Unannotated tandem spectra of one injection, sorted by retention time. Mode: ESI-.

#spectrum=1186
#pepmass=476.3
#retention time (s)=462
# m/z, norm. int.
226.2, 100
126.9, 30
274.2, 23
395.2, 23
274.2, 22

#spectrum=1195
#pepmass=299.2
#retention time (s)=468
# m/z, norm. int.
299.2, 100
299.1, 4
103.2, 3

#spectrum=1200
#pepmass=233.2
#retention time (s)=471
# m/z, norm. int.
233.2, 100

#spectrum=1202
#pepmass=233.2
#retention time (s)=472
# m/z, norm. int.
233.2, 100

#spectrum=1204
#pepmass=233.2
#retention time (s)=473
# m/z, norm. int.
233.2, 100
233.1, 7

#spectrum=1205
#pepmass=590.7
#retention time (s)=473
# m/z, norm. int.
452.7, 100
370.8, 83

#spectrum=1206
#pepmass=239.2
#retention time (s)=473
# m/z, norm. int.
239.2, 100

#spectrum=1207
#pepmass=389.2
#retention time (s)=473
# m/z, norm. int.
389.2, 100
369.7, 30
341.2, 29
389.2, 29
213.1, 27
238.9, 25

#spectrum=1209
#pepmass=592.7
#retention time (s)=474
# m/z, norm. int.
126.9, 100
372.8, 46

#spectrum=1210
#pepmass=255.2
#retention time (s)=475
# m/z, norm. int.
255.2, 100

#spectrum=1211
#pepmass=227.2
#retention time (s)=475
# m/z, norm. int.
227.2, 100

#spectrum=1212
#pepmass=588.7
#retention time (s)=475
# m/z, norm. int.
160.8, 100

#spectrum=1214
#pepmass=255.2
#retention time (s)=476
# m/z, norm. int.
255.2, 100

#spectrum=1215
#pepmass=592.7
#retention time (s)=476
# m/z, norm. int.
126.9, 100

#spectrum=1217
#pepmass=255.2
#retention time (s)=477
# m/z, norm. int.
255.2, 100

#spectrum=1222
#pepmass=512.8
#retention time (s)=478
# m/z, norm. int.
126.9, 100

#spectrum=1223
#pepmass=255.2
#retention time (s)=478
# m/z, norm. int.
255.2, 100

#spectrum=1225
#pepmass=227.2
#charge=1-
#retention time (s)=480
# m/z, norm. int.
227.2, 100

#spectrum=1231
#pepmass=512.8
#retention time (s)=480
# m/z, norm. int.
126.9, 100

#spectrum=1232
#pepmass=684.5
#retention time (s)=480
# m/z, norm. int.
126.9, 100
286.7, 4
160.8, 3
284.7, 3
162.8, 2

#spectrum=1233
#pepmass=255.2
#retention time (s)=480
# m/z, norm. int.
255.2, 100

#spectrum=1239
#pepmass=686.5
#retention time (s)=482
# m/z, norm. int.
126.9, 100
286.7, 3

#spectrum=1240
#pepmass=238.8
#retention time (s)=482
# m/z, norm. int.
221.1, 100

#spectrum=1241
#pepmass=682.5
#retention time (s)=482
# m/z, norm. int.
126.9, 100
238.8, 5
205.8, 3
286.7, 3
284.7, 3
286.7, 2

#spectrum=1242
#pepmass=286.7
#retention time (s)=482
# m/z, norm. int.
227.2, 100
228.2, 11

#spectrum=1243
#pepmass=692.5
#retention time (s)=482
# m/z, norm. int.
126.9, 100
160.8, 34
158.8, 29
238.8, 17
236.8, 15
362.8, 14
282.9, 12
216.8, 11
374.8, 11
254.9, 10

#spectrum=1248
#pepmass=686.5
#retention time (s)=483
# m/z, norm. int.
126.9, 100
286.7, 8
162.8, 4
288.7, 4
216.8, 4

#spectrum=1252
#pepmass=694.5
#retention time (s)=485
# m/z, norm. int.
238.8, 100
160.8, 87
240.8, 80
158.8, 66
282.9, 50
454.8, 32
358.8, 30
126.9, 26
456.8, 26
254.9, 24
440.7, 23
159.8, 21
304.8, 20
614.6, 20

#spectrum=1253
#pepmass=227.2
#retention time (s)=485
# m/z, norm. int.
227.2, 100
209.2, 1

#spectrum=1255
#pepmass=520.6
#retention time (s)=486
# m/z, norm. int.
126.9, 100

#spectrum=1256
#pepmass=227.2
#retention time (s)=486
# m/z, norm. int.
227.2, 100
105.0, 2

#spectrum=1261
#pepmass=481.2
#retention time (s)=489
# m/z, norm. int.
481.2, 100

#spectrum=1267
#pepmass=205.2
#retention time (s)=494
# m/z, norm. int.
205.2, 100
189.1, 2

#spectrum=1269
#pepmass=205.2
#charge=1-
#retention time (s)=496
# m/z, norm. int.
205.2, 100
189.1, 3

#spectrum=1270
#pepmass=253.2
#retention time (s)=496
# m/z, norm. int.
253.2, 100
141.1, 31

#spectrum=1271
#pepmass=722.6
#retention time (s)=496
# m/z, norm. int.
126.9, 100
240.8, 92
160.8, 58
238.8, 29

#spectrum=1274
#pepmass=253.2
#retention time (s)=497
# m/z, norm. int.
253.2, 100

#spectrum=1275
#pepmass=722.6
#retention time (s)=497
# m/z, norm. int.
126.9, 100
240.8, 62
238.8, 43
160.8, 41
162.8, 41
182.8, 18

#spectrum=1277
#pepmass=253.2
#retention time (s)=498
# m/z, norm. int.
253.2, 100

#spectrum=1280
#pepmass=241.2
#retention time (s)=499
# m/z, norm. int.
241.2, 100
222.1, 21

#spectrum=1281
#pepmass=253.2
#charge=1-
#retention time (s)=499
# m/z, norm. int.
253.2, 100

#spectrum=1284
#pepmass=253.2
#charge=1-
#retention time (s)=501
# m/z, norm. int.
253.2, 100
154.9, 5

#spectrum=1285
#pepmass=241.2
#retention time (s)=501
# m/z, norm. int.
241.2, 100

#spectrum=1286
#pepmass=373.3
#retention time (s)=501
# m/z, norm. int.
373.3, 100
259.2, 10
325.3, 10
199.1, 8
231.1, 8
340.2, 7

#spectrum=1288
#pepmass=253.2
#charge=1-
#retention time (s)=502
# m/z, norm. int.
253.2, 100

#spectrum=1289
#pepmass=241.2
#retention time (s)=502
# m/z, norm. int.
241.2, 100
223.2, 15

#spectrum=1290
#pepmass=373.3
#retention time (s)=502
# m/z, norm. int.
373.3, 100
325.3, 13
326.3, 11
227.2, 9
231.1, 9
145.1, 6
173.1, 6

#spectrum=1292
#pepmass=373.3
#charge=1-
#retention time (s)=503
# m/z, norm. int.
373.3, 100
231.1, 21
325.3, 19
371.3, 6
259.2, 5
227.2, 4
232.1, 4

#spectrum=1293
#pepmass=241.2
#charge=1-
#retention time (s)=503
# m/z, norm. int.
241.2, 100

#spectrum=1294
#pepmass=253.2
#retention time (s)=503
# m/z, norm. int.
253.2, 100

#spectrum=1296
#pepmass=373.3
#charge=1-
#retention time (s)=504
# m/z, norm. int.
373.3, 100
325.3, 23
231.1, 13
199.1, 7
326.3, 5
373.3, 5
200.1, 4

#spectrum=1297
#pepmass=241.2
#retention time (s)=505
# m/z, norm. int.
241.2, 100

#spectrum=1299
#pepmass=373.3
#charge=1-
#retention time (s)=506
# m/z, norm. int.
373.3, 100
199.1, 39
325.3, 20
231.1, 10
200.1, 6
325.3, 5
326.3, 5

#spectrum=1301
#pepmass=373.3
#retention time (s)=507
# m/z, norm. int.
373.3, 100
325.3, 42
231.1, 29
199.1, 20
297.2, 5
307.3, 5

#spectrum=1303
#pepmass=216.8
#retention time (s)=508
# m/z, norm. int.
172.8, 100

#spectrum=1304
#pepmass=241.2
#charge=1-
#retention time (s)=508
# m/z, norm. int.
241.2, 100

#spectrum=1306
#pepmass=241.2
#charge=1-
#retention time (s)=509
# m/z, norm. int.
241.2, 100
157.9, 2

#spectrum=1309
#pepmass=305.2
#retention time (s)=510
# m/z, norm. int.
219.1, 100
289.2, 88
305.2, 61

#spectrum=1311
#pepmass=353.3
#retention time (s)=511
# m/z, norm. int.
353.3, 100
335.3, 21

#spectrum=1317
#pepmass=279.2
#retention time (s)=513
# m/z, norm. int.
279.2, 100

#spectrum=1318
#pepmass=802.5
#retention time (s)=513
# m/z, norm. int.
126.9, 100
478.8, 24
492.7, 22
399.9, 20
720.5, 18

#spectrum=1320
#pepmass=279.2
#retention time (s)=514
# m/z, norm. int.
279.2, 100

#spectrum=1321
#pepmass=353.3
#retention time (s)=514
# m/z, norm. int.
353.3, 100

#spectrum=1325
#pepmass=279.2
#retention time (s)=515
# m/z, norm. int.
279.2, 100

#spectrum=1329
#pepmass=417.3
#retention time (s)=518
# m/z, norm. int.
417.3, 100
336.9, 17

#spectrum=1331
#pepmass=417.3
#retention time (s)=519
# m/z, norm. int.
417.2, 100
257.2, 42
321.2, 20
369.3, 14
279.9, 13
349.2, 12

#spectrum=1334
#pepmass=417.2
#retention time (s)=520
# m/z, norm. int.
417.3, 100
369.2, 9
370.3, 8
321.2, 8

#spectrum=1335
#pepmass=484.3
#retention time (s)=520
# m/z, norm. int.
312.3, 100

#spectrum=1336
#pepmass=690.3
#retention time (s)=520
# m/z, norm. int.
284.3, 100
126.9, 57
285.3, 36

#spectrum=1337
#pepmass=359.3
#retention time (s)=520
# m/z, norm. int.
359.3, 100
299.0, 84

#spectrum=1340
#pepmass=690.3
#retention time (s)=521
# m/z, norm. int.
284.3, 100
126.9, 41
285.3, 21

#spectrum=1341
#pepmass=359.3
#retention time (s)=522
# m/z, norm. int.
359.3, 100

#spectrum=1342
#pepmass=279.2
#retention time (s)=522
# m/z, norm. int.
279.2, 100

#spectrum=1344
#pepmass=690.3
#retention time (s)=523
# m/z, norm. int.
284.3, 100
126.9, 29
285.3, 29

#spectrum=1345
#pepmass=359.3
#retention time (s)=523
# m/z, norm. int.
359.3, 100

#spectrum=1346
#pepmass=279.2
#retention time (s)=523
# m/z, norm. int.
279.2, 100

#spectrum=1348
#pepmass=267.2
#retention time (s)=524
# m/z, norm. int.
267.2, 100

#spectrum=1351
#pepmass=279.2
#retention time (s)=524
# m/z, norm. int.
279.2, 100
261.2, 26

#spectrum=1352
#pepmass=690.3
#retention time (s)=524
# m/z, norm. int.
284.3, 100
126.9, 50
285.3, 18
359.3, 18
123.7, 16

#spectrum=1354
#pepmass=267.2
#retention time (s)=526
# m/z, norm. int.
267.2, 100
206.2, 36

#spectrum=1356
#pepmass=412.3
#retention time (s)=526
# m/z, norm. int.
349.3, 100

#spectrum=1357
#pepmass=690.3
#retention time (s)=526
# m/z, norm. int.
284.3, 100
285.3, 16
126.9, 15
216.8, 14

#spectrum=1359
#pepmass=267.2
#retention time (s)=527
# m/z, norm. int.
267.2, 100
122.0, 20

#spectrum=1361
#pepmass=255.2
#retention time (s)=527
# m/z, norm. int.
255.2, 100

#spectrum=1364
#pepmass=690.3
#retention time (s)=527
# m/z, norm. int.
284.3, 100
216.8, 30
126.9, 28
285.3, 20

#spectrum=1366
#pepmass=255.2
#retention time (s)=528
# m/z, norm. int.
255.2, 100

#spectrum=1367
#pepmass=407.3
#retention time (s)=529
# m/z, norm. int.
389.3, 100
390.3, 60
407.3, 50
290.1, 13

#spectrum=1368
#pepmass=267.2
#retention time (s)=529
# m/z, norm. int.
267.2, 100

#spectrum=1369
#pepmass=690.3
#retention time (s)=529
# m/z, norm. int.
284.3, 100
264.0, 18
126.9, 10
285.3, 9

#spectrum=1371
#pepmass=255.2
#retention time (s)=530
# m/z, norm. int.
255.2, 100

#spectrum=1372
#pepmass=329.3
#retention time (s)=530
# m/z, norm. int.
329.3, 100
313.3, 13
313.3, 5
311.3, 5
269.2, 4
222.1, 4

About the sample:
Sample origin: Asparagopsis taxiformis
MS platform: Bruker timsTOF
Study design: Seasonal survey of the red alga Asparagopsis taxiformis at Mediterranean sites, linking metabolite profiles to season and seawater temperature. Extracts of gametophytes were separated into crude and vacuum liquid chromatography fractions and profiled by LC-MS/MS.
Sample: material: gametophyte thalli; time: Winter; sampling year: 2022; chromatography: Reversed phase; Phenomenex Kinetex C18 (50 x 2.1mm,1.7um)
Study: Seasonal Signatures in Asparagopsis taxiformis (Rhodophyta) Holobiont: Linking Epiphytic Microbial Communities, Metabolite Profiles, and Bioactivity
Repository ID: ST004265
